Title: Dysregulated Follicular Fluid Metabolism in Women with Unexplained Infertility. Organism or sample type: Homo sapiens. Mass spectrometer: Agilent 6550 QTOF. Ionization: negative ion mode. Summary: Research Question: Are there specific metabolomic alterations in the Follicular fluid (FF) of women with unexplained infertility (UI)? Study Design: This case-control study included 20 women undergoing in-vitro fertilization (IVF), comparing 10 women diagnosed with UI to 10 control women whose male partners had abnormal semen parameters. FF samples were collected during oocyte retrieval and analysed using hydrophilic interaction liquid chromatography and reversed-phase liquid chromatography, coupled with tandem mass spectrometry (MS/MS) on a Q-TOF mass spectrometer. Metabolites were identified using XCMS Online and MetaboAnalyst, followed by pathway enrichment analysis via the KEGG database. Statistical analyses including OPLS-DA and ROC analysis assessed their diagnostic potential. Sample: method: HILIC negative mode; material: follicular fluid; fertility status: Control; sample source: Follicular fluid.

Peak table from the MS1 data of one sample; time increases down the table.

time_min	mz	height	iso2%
21.35	492.9900	9.0e2	-
21.35	618.9955	8.9e2	-
21.35	253.0113	8.8e2	-
21.35	316.9769	8.7e2	-
21.35	658.9948	8.4e2	-
21.40	451.3162	1.3e3	-
21.40	941.0206	1.3e3	-
21.40	793.0178	1.1e3	-
21.40	975.0254	1.1e3	-
21.40	298.9895	1.1e3	-
21.40	486.9983	1.0e3	-
21.40	841.0159	9.6e2	-
21.40	580.9958	9.5e2	-
21.40	542.9986	9.4e2	-
21.40	528.9947	9.4e2	-
21.40	400.9905	9.1e2	-
21.40	562.9891	9.1e2	-
21.40	765.0104	9.0e2	-
21.40	461.1578	8.6e2	-
21.40	573.2443	7.1e2	-
21.40	504.9956	6.9e2	-
21.46	228.9856	1.6e3	-
21.46	194.9850	1.5e3	-
21.46	373.0813	1.4e3	-
21.46	204.9852	1.4e3	-
21.46	253.0156	1.4e3	-
21.46	162.9956	1.3e3	-
21.46	965.0247	1.3e3	-
21.46	208.9803	1.3e3	-
21.46	957.0266	1.2e3	-
21.46	244.9815	1.2e3	-
21.46	717.0078	1.0e3	-
21.46	188.9936	1.0e3	-
21.46	220.9797	1.0e3	-
21.46	967.0267	1.0e3	-
21.46	490.9567	9.7e2	-
21.46	420.9926	9.7e2	-
21.46	549.0014	9.7e2	-
21.46	416.9930	9.7e2	-
21.46	390.9859	9.6e2	-
21.46	727.0137	9.3e2	-
21.46	578.9988	9.1e2	-
21.46	745.0013	9.0e2	-
21.46	593.0013	9.0e2	-
21.46	184.9797	8.7e2	-
21.46	388.9888	8.7e2	-
21.46	366.9769	8.5e2	-
21.46	510.9981	8.4e2	-
21.46	585.0009	8.1e2	-
21.46	677.0066	7.7e2	-
21.46	428.9910	7.5e2	-
21.54	168.9853	1.5e3	-
21.54	811.0118	1.2e3	-
21.54	961.0271	1.2e3	-
21.54	254.9819	1.1e3	-
21.54	949.0153	1.1e3	-
21.54	715.0087	1.1e3	-
21.54	843.0154	1.0e3	-
21.54	507.3786	1.0e3	-
21.54	283.1039	9.5e2	-
21.54	641.0021	9.5e2	-
21.54	268.9882	9.4e2	-
21.54	372.9919	9.2e2	-
21.54	304.9889	9.0e2	-
21.54	725.0095	8.7e2	-
21.54	761.0136	7.8e2	-
21.58	516.9987	1.1e3	-
21.58	875.0186	1.0e3	-
21.58	753.0090	1.0e3	-
21.58	226.9917	1.0e3	-
21.58	470.9888	9.6e2	-
21.58	348.9868	9.5e2	-
21.58	566.9976	9.2e2	-
21.58	480.9869	9.1e2	-
21.58	276.9876	8.8e2	-
21.58	614.9893	8.7e2	-
21.58	580.9860	7.6e2	-
21.58	428.1179	7.4e2	-
21.58	569.0015	7.2e2	-
21.61	154.9893	1.6e3	-
21.61	659.0042	1.1e3	-
21.61	198.9973	1.0e3	-
21.61	813.0105	1.0e3	-
21.61	985.0340	1.0e3	-
21.61	707.0108	1.0e3	-
21.61	621.0005	9.7e2	-
21.61	667.0038	8.9e2	-
21.61	119.0139	8.7e2	-
21.61	498.9929	8.6e2	-
21.61	662.9980	8.4e2	-
21.61	318.9891	8.2e2	-
21.61	575.0025	8.2e2	-
21.61	404.9935	8.1e2	-
21.61	779.0159	8.0e2	-
21.61	627.0035	8.0e2	-
21.61	190.0096	7.8e2	-
21.67	401.1108	1.4e3	-
21.67	638.9968	1.1e3	-
21.67	537.2455	1.0e3	-
21.67	694.9964	9.1e2	-
21.67	316.9920	9.0e2	-
21.67	803.0148	8.9e2	-
21.67	562.9959	8.5e2	-
21.67	635.0063	7.9e2	-
21.67	729.0154	7.8e2	-
21.67	716.9995	7.5e2	-
21.67	558.1912	7.2e2	-
21.71	401.1185	1.2e3	-
21.71	479.2749	1.2e3	-
21.71	481.2888	1.1e3	-
21.71	523.2370	1.1e3	-
21.71	881.0175	1.0e3	-
21.71	178.9903	1.0e3	-
21.71	763.0024	8.7e2	-
21.71	448.9973	8.2e2	-
21.73	575.4250	1.6e3	-
21.73	216.9861	1.2e3	-
21.73	142.9887	1.0e3	-
21.73	327.0084	1.0e3	-
21.73	389.1156	9.5e2	-
21.73	330.9882	9.1e2	-
21.73	166.9930	8.9e2	-
21.73	478.9962	8.8e2	-
21.73	673.0061	8.2e2	-
21.73	169.8296	8.1e2	-
21.73	785.0166	7.9e2	-
21.74	183.0042	1.1e3	-
21.74	432.9956	9.5e2	-
21.74	645.0084	8.4e2	-
21.74	977.0312	8.0e2	-
21.74	220.9806	7.5e2	-
21.74	466.9958	7.4e2	-
21.78	387.0930	1.3e3	-
21.78	785.0080	1.2e3	-
21.78	649.0056	7.7e2	-
21.78	492.9986	7.2e2	-
21.78	486.9995	7.1e2	-
21.84	370.9876	1.2e3	-
21.84	586.9948	1.0e3	-
21.84	795.0143	1.0e3	-
21.84	931.0117	9.9e2	-
21.84	573.2426	9.7e2	-
21.84	401.0716	8.4e2	-
21.84	158.9844	8.3e2	-
21.84	571.0029	8.2e2	-
21.90	283.1014	8.8e2	-
21.90	617.0045	8.0e2	-
21.90	135.8912	7.9e2	-
21.90	446.9950	7.8e2	-
21.91	281.1356	1.4e3	-
21.91	144.9880	1.4e3	-
21.91	602.4361	1.2e3	-
21.91	576.4218	1.1e3	-
21.91	919.0292	8.6e2	-
21.91	554.9964	7.5e2	-
21.91	942.0256	7.2e2	-
21.93	775.0138	8.8e2	-
22.02	437.0076	1.0e3	-
22.02	823.0154	8.6e2	-
22.02	653.0105	8.3e2	-
22.08	198.8348	1.4e3	-
22.08	152.9901	9.2e2	-
22.08	506.9963	9.0e2	-
22.08	434.9941	8.7e2	-
22.08	455.1091	8.7e2	-
22.08	140.9891	8.7e2	-
22.08	418.9931	8.7e2	-
22.08	372.9997	7.5e2	-
22.08	400.9954	6.4e2	-
22.10	705.0046	9.9e2	-
22.10	619.0027	9.5e2	-
22.10	452.9943	9.1e2	-
22.10	739.0006	8.5e2	-
22.10	681.0048	8.0e2	-
22.10	551.2600	6.7e2	-
22.11	237.0711	1.3e3	-
22.11	420.9871	9.9e2	-
22.11	415.1240	9.1e2	-
22.11	660.9926	8.9e2	-
22.11	843.0040	8.4e2	-
22.11	163.0005	8.1e2	-
22.11	891.0129	7.8e2	-
22.15	943.0140	1.0e3	-
22.15	779.0079	9.7e2	-
22.15	885.0212	8.8e2	-
22.15	496.9921	8.7e2	-
22.15	480.9939	8.2e2	-
22.15	241.0473	8.0e2	-
22.15	432.9920	7.8e2	-
22.20	192.9891	1.2e3	-
22.20	383.3448	8.2e2	-
22.20	543.0019	8.0e2	-
22.20	278.9880	7.7e2	-
22.20	380.9917	7.6e2	-
22.20	649.0089	7.4e2	-
22.20	333.1031	7.1e2	-
22.20	711.0123	7.0e2	-
22.20	498.9995	6.5e2	-
22.25	795.0074	9.6e2	-
22.25	793.0080	9.2e2	-
